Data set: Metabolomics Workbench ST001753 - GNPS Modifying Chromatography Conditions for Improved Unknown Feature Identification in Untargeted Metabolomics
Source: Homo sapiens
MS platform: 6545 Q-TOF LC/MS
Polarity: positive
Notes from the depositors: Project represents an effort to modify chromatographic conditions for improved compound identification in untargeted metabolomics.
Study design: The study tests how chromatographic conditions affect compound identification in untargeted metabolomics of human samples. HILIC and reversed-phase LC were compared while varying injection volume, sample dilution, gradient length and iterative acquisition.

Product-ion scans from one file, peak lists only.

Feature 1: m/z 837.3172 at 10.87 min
m_z = [837.3151,650.3054,649.3005,632.2847,628.3206,627.3187,627.1602,184.0690]
rel = [0.41,0.12,1.00,0.04,0.15,0.97,0.03,0.02]

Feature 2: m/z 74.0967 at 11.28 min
m_z = [74.0967,56.9366,49.9873,46.0657,44.0512,42.0343]
rel = [0.16,0.05,0.19,1.00,0.65,0.22]

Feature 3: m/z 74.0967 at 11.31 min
m_z = [74.0960,57.9353,56.9356,49.9882,46.0650,46.0016,44.9985,44.0492,41.9567]
rel = [0.32,0.24,0.34,0.07,1.00,0.17,0.19,0.09,0.25]

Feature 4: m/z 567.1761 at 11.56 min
m_z = [567.1743,523.1838,522.1528,479.1937,462.1704,446.4951,377.1152,348.1888,344.1286,303.0732,260.0777,259.0744,242.0470,124.0056]
rel = [0.59,0.24,0.08,0.30,0.10,0.08,0.05,0.05,0.28,0.43,0.06,1.00,0.05,0.05]

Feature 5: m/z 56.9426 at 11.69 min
m_z = [56.9421,42.0338,40.0185]
rel = [1.00,0.23,0.16]

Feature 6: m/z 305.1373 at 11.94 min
m_z = [305.1363,288.1253,287.1265,262.1320,261.1272,203.9436,183.1127,178.0604,175.0378,130.0840,123.1150,123.0807,114.0355,106.0539]
rel = [0.81,0.09,1.00,0.06,0.29,0.05,0.08,0.05,0.06,0.06,0.05,0.05,0.05,0.06]

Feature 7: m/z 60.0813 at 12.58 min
m_z = [60.0814,45.3480,45.0580,44.0503,44.0147,43.0180]
rel = [0.18,0.02,0.22,1.00,0.05,0.30]

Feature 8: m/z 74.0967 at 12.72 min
m_z = [74.0960,57.0475,56.9351,49.9887,46.0666,44.0501]
rel = [0.20,0.31,0.05,1.00,0.29,0.70]

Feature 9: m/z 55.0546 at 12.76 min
m_z = [53.0382]
rel = [1.00]

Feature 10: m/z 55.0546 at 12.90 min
m_z = [53.0538,53.0383,50.0427,50.0152]
rel = [0.13,0.92,0.08,1.00]

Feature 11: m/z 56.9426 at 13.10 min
m_z = [56.9423,55.0408,42.0332,41.0249]
rel = [1.00,0.30,0.17,0.12]

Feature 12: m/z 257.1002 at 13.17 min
m_z = [213.0548,182.1196,175.1418,167.0946,159.0514,158.0109,156.1005,142.0182,116.0918,104.1277,98.1195,85.0489,83.0812,56.0681]
rel = [0.32,0.87,0.27,0.26,1.00,0.22,0.22,0.23,0.21,0.40,0.33,0.30,0.18,0.18]

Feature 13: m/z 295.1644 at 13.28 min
m_z = [259.1242,235.1190,162.0890,161.1303,129.1244,122.1109,120.1024,84.1006,81.0913,69.0522,61.0474,57.0513,53.0564,44.0660]
rel = [0.10,0.10,0.17,1.00,0.09,0.14,0.28,0.29,0.12,0.12,0.14,0.14,0.17,0.11]

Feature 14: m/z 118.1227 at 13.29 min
m_z = [100.1329,91.0751,72.9560,72.1004,71.9492,59.9481,59.0915,58.0837,55.0726,45.0504,44.0666]
rel = [0.32,0.13,0.10,0.56,0.03,0.02,1.00,0.90,0.02,0.33,0.67]

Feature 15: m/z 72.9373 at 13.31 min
m_z = [63.0419,58.0781,57.0763,56.9834,56.0670,55.9735,55.9527,55.0734,45.0500,45.0088,44.0664,42.0511]
rel = [0.05,0.06,0.33,0.18,0.16,0.07,1.00,0.03,0.07,0.19,0.09,0.12]

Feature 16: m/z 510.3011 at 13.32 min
m_z = [493.2958,492.3075,482.9105,468.2851,464.1856,451.2764,450.2878,449.3057,420.2748,355.2242,354.2215,352.1131,268.1756,197.1209]
rel = [0.21,1.00,0.04,0.05,0.04,0.20,0.71,0.06,0.11,0.05,0.93,0.04,0.04,0.08]

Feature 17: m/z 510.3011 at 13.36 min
m_z = [493.3034,492.3069,468.3022,451.2867,450.2873,449.3034,420.2758,355.2201,354.2211,353.2376,308.2153,268.1754,241.1388,197.1252]
rel = [0.10,0.69,0.07,0.16,0.78,0.10,0.13,0.11,1.00,0.06,0.06,0.06,0.07,0.08]

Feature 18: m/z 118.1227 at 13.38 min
m_z = [100.1331,91.0750,77.0177,76.9618,73.9568,72.9563,72.1003,71.9485,67.9542,60.0623,58.0837,45.0509,44.0667,42.0499]
rel = [0.32,0.11,0.02,0.02,0.04,0.07,0.71,0.04,0.03,0.02,1.00,0.40,0.91,0.03]

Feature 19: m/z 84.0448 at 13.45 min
m_z = [57.0516,56.0676,55.9627,55.0717,55.0363,41.0550]
rel = [0.04,1.00,0.03,0.02,0.02,0.41]

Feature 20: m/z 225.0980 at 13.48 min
m_z = [195.1098,179.1148,167.1149,166.0837,152.1047,122.0933,111.0761,110.0929,108.0772,99.0754,93.0651,82.0732,60.0630,55.0359]
rel = [0.08,0.16,0.19,0.10,0.26,0.26,0.08,1.00,0.14,0.07,0.08,0.16,0.21,0.07]

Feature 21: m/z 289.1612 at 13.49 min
m_z = [272.1568,238.1058,213.1109,196.0934,195.0988,175.1418,158.1152,116.0931,115.1089,112.1086,88.0596,87.0762,70.0844,60.0744]
rel = [0.64,0.21,0.19,0.28,0.18,1.00,0.31,0.26,0.16,0.25,0.28,0.28,0.48,0.35]

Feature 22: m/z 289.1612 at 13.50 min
m_z = [272.1569,255.1313,238.1050,196.0927,175.1416,158.1145,116.0919,115.1079,112.1089,88.0596,87.0761,86.1164,70.0848,60.0742]
rel = [0.63,0.17,0.22,0.36,1.00,0.20,0.26,0.14,0.15,0.33,0.23,0.18,0.55,0.28]

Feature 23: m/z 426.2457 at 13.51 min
m_z = [409.2402,350.2032,297.1611,296.1585,278.1476,250.0915,226.1244,225.1213,209.1257,208.0933,197.1246,195.1091,166.0845,110.0931]
rel = [0.12,0.05,0.06,1.00,0.07,0.04,0.08,0.93,0.06,0.13,0.14,0.08,0.04,0.13]

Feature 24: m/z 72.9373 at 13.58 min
m_z = [72.9376,57.0583,56.9655,56.0494,55.9552,55.9347,55.0553,55.0175,45.0333,44.9966,44.0496,43.0174,42.0348]
rel = [1.00,0.17,0.03,0.11,0.04,0.72,0.07,0.02,0.04,0.09,0.05,0.02,0.02]

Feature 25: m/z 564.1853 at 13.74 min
m_z = [564.1838,556.2274,549.7311,531.9716,517.2070,472.8847,450.1248,404.8396,389.1525,388.1518,176.0818,148.0871,148.0488,110.0697]
rel = [1.00,0.02,0.03,0.02,0.01,0.02,0.02,0.02,0.05,0.65,0.09,0.02,0.04,0.02]

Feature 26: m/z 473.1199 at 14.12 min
m_z = [280.0405,279.0384,84.9601,84.0798]
rel = [0.10,1.00,0.30,0.02]

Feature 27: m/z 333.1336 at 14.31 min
m_z = [315.1315,287.1097,275.1089,274.1073,273.1226,255.1122,228.1034,121.1019,120.0794,116.0680,110.0704,86.0967,84.0457,70.0656]
rel = [0.38,0.04,1.00,0.06,0.26,0.15,0.04,0.03,0.03,0.04,0.03,0.04,0.04,0.04]

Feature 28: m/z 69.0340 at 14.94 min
m_z = [65.9654,53.0393,42.0414,42.0342,41.0391]
rel = [0.12,0.12,0.14,0.24,1.00]

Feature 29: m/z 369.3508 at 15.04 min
m_z = [369.3473,243.2074,215.1779,203.1755,201.1632,161.1315,149.1328,147.1141,135.1150,121.1002,109.1009,95.0850,83.0846,81.0698]
rel = [1.00,0.34,0.31,0.31,0.30,0.56,0.54,0.39,0.53,0.30,0.54,0.36,0.30,0.38]

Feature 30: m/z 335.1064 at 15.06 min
m_z = [335.1038,317.0919,303.1405,277.0932,247.0836,233.0674,221.0660,203.0563,189.0421,172.0722,171.0323,159.0319,145.0165,115.0069]
rel = [0.44,0.14,0.12,0.22,0.17,1.00,0.04,0.19,0.21,0.04,0.05,0.19,0.08,0.04]

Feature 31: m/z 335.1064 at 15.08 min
m_z = [335.1044,317.0919,303.1376,291.1155,277.0945,247.0833,244.0815,234.0732,233.0694,203.0590,189.0425,159.0324,145.0171,115.0068]
rel = [0.56,0.23,0.16,0.06,0.22,0.31,0.06,0.06,1.00,0.23,0.18,0.17,0.10,0.07]

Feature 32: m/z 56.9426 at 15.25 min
m_z = [56.9420,42.0343,41.0266]
rel = [1.00,0.20,0.13]

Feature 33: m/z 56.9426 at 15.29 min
m_z = [56.9427,54.9377,42.0343,41.0399]
rel = [1.00,0.08,0.40,0.05]

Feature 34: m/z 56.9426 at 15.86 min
m_z = [56.9425,42.0345,41.0252]
rel = [1.00,0.04,0.03]

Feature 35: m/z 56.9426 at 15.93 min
m_z = [56.9424,41.1822,41.0383,41.0259]
rel = [1.00,0.04,0.15,0.06]

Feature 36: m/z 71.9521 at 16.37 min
m_z = [71.9522,70.0652,57.0580,56.0500,55.9574,55.9349,55.0547,44.0499,42.9854,42.0345]
rel = [0.40,0.05,1.00,0.25,0.03,0.10,0.48,0.08,0.04,0.36]

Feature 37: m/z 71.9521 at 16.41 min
m_z = [71.9525,70.0643,57.2368,57.0577,56.0503,55.9560,55.9352,55.0553,55.0186,44.0507,44.0145,42.0352,41.0397,41.0272]
rel = [0.60,0.03,0.04,1.00,0.65,0.08,0.17,0.58,0.07,0.79,0.05,0.41,0.08,0.09]

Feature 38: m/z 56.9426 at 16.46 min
m_z = [56.9423,48.5156,42.0348,41.0390,41.0263]
rel = [1.00,0.03,0.18,0.15,0.07]

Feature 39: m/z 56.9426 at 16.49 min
m_z = [56.9422,42.0365,41.0393,41.0270,40.0279]
rel = [1.00,0.05,0.13,0.12,0.10]

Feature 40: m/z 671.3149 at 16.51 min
m_z = [671.3129,653.2953,566.2701,558.2342,557.2635,437.2271,421.1718,316.1228,296.1507,273.0724,251.1464,234.1212,204.0871,110.0708]
rel = [1.00,0.04,0.19,0.08,0.08,0.15,0.13,0.07,0.05,0.05,0.21,0.05,0.05,0.07]

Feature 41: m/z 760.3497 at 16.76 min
m_z = [760.3495,743.3511,742.3386,694.3000,647.6561,621.1061,612.6624,579.2749,571.2361,505.1091,484.2358,413.0333,364.1472,362.1645]
rel = [1.00,0.07,0.09,0.06,0.11,0.10,0.08,0.12,0.06,0.14,0.18,0.10,0.11,0.11]

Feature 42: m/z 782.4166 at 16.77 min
m_z = [782.4141,663.4465,650.3492,538.2803,537.2758,509.2665,409.2086,381.2170,356.1886,355.2219,296.1342,225.0940,196.1423,121.0488]
rel = [1.00,0.04,0.06,0.04,0.10,0.03,0.05,0.02,0.03,0.03,0.10,0.04,0.05,0.03]

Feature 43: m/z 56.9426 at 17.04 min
m_z = [56.9427,42.0342,41.0378]
rel = [1.00,0.33,0.02]

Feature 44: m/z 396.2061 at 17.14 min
m_z = [339.1839,337.1672,291.1606,226.1001,225.0973,209.0740,208.0750,198.1044,197.1025,167.0910,166.0606,138.0654,111.0747,110.0712]
rel = [0.27,0.33,0.09,1.00,0.71,0.10,0.11,0.08,0.13,0.07,0.13,0.10,0.11,0.20]

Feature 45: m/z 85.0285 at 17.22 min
m_z = [85.0296,57.0347,56.9646,56.9428,55.9347,40.9705]
rel = [0.12,0.05,0.07,0.49,0.39,1.00]

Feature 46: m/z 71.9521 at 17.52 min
m_z = [71.9520,57.0579,56.0497,55.9555,55.9347,55.0546,46.0660,44.0502,42.0340,41.0383]
rel = [1.00,0.89,0.70,0.12,0.08,0.84,0.02,0.80,0.82,0.09]

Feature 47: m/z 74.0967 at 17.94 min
m_z = [74.0963,56.9551,56.9351,50.0084,49.9881,46.1062,46.0655,44.0476]
rel = [0.61,0.04,0.51,0.02,0.41,0.03,1.00,0.07]

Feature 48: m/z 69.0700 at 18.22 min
m_z = [42.0342,41.0626,41.0388,41.0024]
rel = [0.64,0.03,1.00,0.32]

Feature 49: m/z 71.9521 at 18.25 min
m_z = [71.9516,57.0577,56.0494,55.9569,55.9346,55.0541,44.0503,43.0544,42.0345]
rel = [0.24,1.00,0.39,0.10,0.12,0.42,0.53,0.07,0.42]

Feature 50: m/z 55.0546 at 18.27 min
m_z = [54.9375,53.9395]
rel = [0.71,1.00]

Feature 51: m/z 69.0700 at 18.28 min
m_z = [65.9660,42.0576,42.0350,41.0391]
rel = [0.15,0.02,0.70,1.00]

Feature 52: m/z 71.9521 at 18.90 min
m_z = [71.9522,57.5435,57.0861,57.0579,56.0501,55.9567,55.9349,55.0549,44.0505,42.0348,41.0269]
rel = [0.32,0.03,0.02,1.00,0.38,0.08,0.03,0.35,0.72,0.43,0.04]

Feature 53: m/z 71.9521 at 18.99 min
m_z = [71.9517,70.0645,57.0575,56.1705,56.0489,55.9566,55.9351,55.0543,53.0384,44.0505,44.0222,42.0341,41.0388]
rel = [0.44,0.10,1.00,0.02,0.43,0.06,0.20,0.42,0.03,0.73,0.04,0.22,0.03]

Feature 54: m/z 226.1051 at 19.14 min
m_z = [226.1080,212.8810,208.1320,190.0823,184.8558,184.0276,181.0948,168.0119,166.8689,153.8642,141.0544,120.0781,113.0232,110.9548]
rel = [0.41,0.50,1.00,0.60,0.58,0.70,0.62,0.49,0.39,0.77,0.82,0.42,0.35,0.35]

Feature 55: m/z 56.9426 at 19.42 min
m_z = [56.9426,41.0385,41.0263,40.0301]
rel = [1.00,0.13,0.14,0.16]

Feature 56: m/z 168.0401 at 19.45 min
m_z = [168.0399,153.0316,141.0267,140.0334,138.0096,133.0828,131.0724,130.0640,116.0586,115.0557,104.0568,94.0628,93.9488,41.0393]
rel = [0.08,0.06,0.05,0.06,0.05,0.06,1.00,0.28,0.17,0.06,0.06,0.05,0.06,0.07]

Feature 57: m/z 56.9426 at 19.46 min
m_z = [56.9425,42.0333]
rel = [1.00,0.22]

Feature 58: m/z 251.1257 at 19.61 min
m_z = [251.1246,193.0804,192.0219,191.0191,189.9709,180.0073,179.9728,178.9761,161.0768,159.0793,157.1019,148.9794,107.0830,98.9835]
rel = [0.18,1.00,0.16,0.20,0.25,0.14,0.16,0.27,0.18,0.14,0.17,0.16,0.22,0.14]

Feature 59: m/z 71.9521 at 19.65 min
m_z = [71.9524,70.0663,57.2607,57.0579,56.0498,55.9575,55.9341,55.0761,55.0540,53.0393,44.3385,44.1741,44.0501,42.0345]
rel = [1.00,0.05,0.05,0.76,0.28,0.14,0.07,0.02,0.81,0.09,0.03,0.02,0.44,0.90]

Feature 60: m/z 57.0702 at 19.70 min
m_z = [41.0396]
rel = [1.00]

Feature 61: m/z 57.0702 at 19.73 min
m_z = [41.0384]
rel = [1.00]

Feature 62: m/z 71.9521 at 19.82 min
m_z = [71.9516,57.0574,56.0495,55.9549,55.9345,55.0552,53.0389,44.0501,42.0342]
rel = [0.47,1.00,0.45,0.02,0.08,0.41,0.08,0.33,0.29]

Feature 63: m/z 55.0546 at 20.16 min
m_z = [54.9725,54.9376,53.9386]
rel = [0.02,1.00,0.72]

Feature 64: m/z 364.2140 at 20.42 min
m_z = [364.2141,355.6984,345.2218,315.6840,251.1620,232.1385,227.1021,199.1066,175.1176,172.1031,158.0934,112.0858,71.0688,70.0652]
rel = [0.44,0.09,0.10,0.05,0.05,0.06,0.05,0.06,0.11,0.06,0.05,0.08,0.08,1.00]

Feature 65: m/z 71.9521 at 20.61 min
m_z = [71.9522,70.0669,57.0579,56.0501,55.9574,55.9343,55.0546,53.0389,44.0504,42.0340,41.0401,41.0263]
rel = [0.71,0.05,1.00,0.30,0.20,0.06,0.27,0.05,0.48,0.23,0.04,0.03]

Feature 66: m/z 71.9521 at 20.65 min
m_z = [71.9522,57.0581,56.0500,55.9572,55.9347,55.0547,53.0400,44.0503,42.6736,42.0344]
rel = [1.00,0.75,0.46,0.07,0.12,0.89,0.02,0.72,0.03,0.40]

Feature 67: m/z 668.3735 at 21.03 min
m_z = [668.3714,651.3419,650.3564,538.2779,537.2733,444.2797,409.2174,381.2218,353.1524,296.1331,225.0961,197.1007,185.1266,86.0951]
rel = [1.00,0.07,0.04,0.06,0.15,0.07,0.21,0.04,0.03,0.28,0.16,0.04,0.03,0.04]

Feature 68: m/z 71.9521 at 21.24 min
m_z = [71.9522,70.0650,57.0583,56.0500,55.9560,55.9343,55.0543,53.0389,44.0504,43.0558,42.2967,42.0346,41.0400]
rel = [0.75,0.11,1.00,0.39,0.13,0.10,0.33,0.08,0.58,0.14,0.05,0.71,0.06]

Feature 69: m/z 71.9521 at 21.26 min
m_z = [71.9521,57.1189,57.0577,56.0497,55.9569,55.9342,55.0552,53.0393,44.0502,43.0554,42.0344]
rel = [0.82,0.02,1.00,0.57,0.09,0.08,0.37,0.07,0.43,0.04,0.45]

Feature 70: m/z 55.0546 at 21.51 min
m_z = [55.0051,54.9369,53.9379]
rel = [1.00,0.80,0.47]

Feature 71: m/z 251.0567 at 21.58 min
m_z = [233.1120,222.0550,208.0003,205.1070,194.0588,170.9122,167.0495,160.8644,157.0990,139.0521,135.0766,131.0885,117.0663,98.9845]
rel = [0.17,1.00,0.11,0.12,0.83,0.09,0.22,0.12,0.10,0.26,0.11,0.14,0.14,0.11]

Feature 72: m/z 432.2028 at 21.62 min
m_z = [415.1924,414.1906,396.1788,386.1926,323.1366,285.1325,257.1370,232.0816,204.1088,203.1081,159.0821,115.0560,110.0712,71.0488]
rel = [0.11,1.00,0.05,0.06,0.05,0.29,0.10,0.04,0.04,0.19,0.44,0.66,0.15,0.05]

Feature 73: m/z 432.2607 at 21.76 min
m_z = [415.1885,414.1901,386.1902,369.1673,285.1335,257.1384,247.1319,204.1106,203.1076,159.0815,115.0562,110.0686,89.0583,45.0342]
rel = [0.02,0.29,0.02,0.04,0.07,0.04,0.03,0.03,0.30,0.54,1.00,0.02,0.02,0.03]

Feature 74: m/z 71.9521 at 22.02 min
m_z = [71.9521,60.4485,57.0580,56.0499,55.9560,55.9343,55.0551,53.0388,44.0503,43.0550,43.0410,42.8654,42.0349]
rel = [0.71,0.02,1.00,0.55,0.03,0.17,0.45,0.03,0.28,0.11,0.04,0.03,0.59]

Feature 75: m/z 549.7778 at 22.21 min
m_z = [549.7756,541.7626,541.2643,540.7717,535.2672,534.7704,520.7551,520.2573,519.7584,472.2259,471.7260,179.0885,157.1069,70.0650]
rel = [1.00,0.07,0.18,0.08,0.06,0.05,0.04,0.08,0.11,0.05,0.16,0.03,0.10,0.06]

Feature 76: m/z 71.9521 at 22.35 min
m_z = [71.9517,70.0647,57.0579,56.0499,55.9571,55.9345,55.0548,53.0389,44.0748,44.0503,44.0140,42.3224,42.1049,42.0343]
rel = [1.00,0.10,0.78,0.42,0.05,0.10,0.70,0.11,0.03,0.86,0.12,0.02,0.02,0.11]

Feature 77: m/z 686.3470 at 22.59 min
m_z = [686.3446,644.9875,637.2303,603.2911,577.2681,572.3218,571.3157,571.2700,548.6592,474.2675,374.9697,346.2299,279.1361,141.0179]
rel = [1.00,0.02,0.01,0.01,0.01,0.02,0.25,0.02,0.01,0.02,0.01,0.02,0.02,0.05]

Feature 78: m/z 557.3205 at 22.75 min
m_z = [557.3196,530.3268,529.3214,458.2435,426.2331,408.2277,355.1943,304.1756,287.1490,268.1622,251.1473,197.1227,110.0712,104.1085]
rel = [1.00,0.09,0.87,0.06,0.07,0.06,0.08,0.10,0.21,0.06,0.06,0.06,0.07,0.07]

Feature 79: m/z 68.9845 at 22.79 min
m_z = [54.0321,42.0621,42.0346,41.0644,41.0397,41.0264]
rel = [0.09,0.04,1.00,0.02,0.74,0.26]

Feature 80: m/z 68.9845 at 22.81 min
m_z = [49.0804,42.0329,41.0643,41.0388,40.0312]
rel = [0.05,0.08,0.04,1.00,0.34]

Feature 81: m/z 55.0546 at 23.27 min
m_z = [55.1159,54.9808,54.9469,54.9378,54.0791,53.9392]
rel = [0.01,0.01,0.48,0.55,0.01,1.00]

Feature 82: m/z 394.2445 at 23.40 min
m_z = [394.2416,295.1746,271.1020,264.1494,263.1496,238.9707,235.1528,230.8808,220.1065,164.1200,164.0824,136.0873,110.0712,98.0961]
rel = [0.11,0.21,0.07,0.06,0.16,0.08,0.72,0.08,1.00,0.06,0.14,0.13,0.17,0.26]

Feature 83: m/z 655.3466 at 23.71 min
m_z = [655.3433,647.2617,558.2786,540.2760,528.2350,521.0754,494.2859,419.1978,283.1454,281.0938,231.1421,116.0682,84.0829,80.9466]
rel = [1.00,0.07,0.09,0.17,0.09,0.09,0.06,0.08,0.10,0.07,0.09,0.06,0.21,0.06]

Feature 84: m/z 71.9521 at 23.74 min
m_z = [71.9521,57.0577,56.0498,55.9569,55.9350,55.3320,55.0546,44.6806,44.1994,44.0500,43.9532,42.0345,40.0660]
rel = [0.72,1.00,0.41,0.06,0.14,0.03,0.55,0.03,0.03,0.42,0.12,0.46,0.03]

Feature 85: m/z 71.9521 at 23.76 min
m_z = [71.9514,57.0572,56.0494,55.9569,55.9344,55.0546,55.0167,44.1220,44.0501,44.0139,43.0548,42.0346,41.0396]
rel = [1.00,0.86,0.33,0.10,0.11,0.35,0.05,0.02,0.53,0.02,0.04,0.44,0.06]

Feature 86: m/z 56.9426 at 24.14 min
m_z = [56.9424,54.0318,42.0335,41.0399,41.0250]
rel = [1.00,0.02,0.06,0.06,0.06]

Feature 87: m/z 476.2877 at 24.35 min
m_z = [301.1412,247.1336,204.1107,203.1082,202.1104,159.0814,158.0861,133.0846,117.0917,115.0562,114.0597,89.0586,73.0648,45.0339]
rel = [0.08,0.06,0.04,0.34,0.02,0.81,0.04,0.03,0.03,1.00,0.04,0.02,0.02,0.02]

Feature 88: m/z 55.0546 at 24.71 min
m_z = [54.9392,53.9394]
rel = [0.93,1.00]

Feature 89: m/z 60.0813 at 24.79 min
m_z = [60.0813,45.0579,44.0500,43.0184,42.0342]
rel = [0.14,0.30,1.00,0.20,0.04]

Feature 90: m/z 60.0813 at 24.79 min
m_z = [60.0817,46.5082,45.0580,44.0502,43.0194,42.0349]
rel = [0.13,0.05,0.14,1.00,0.07,0.13]

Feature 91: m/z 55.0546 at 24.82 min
m_z = [54.9478,54.7776,54.1404,53.9396]
rel = [0.35,0.03,0.07,1.00]
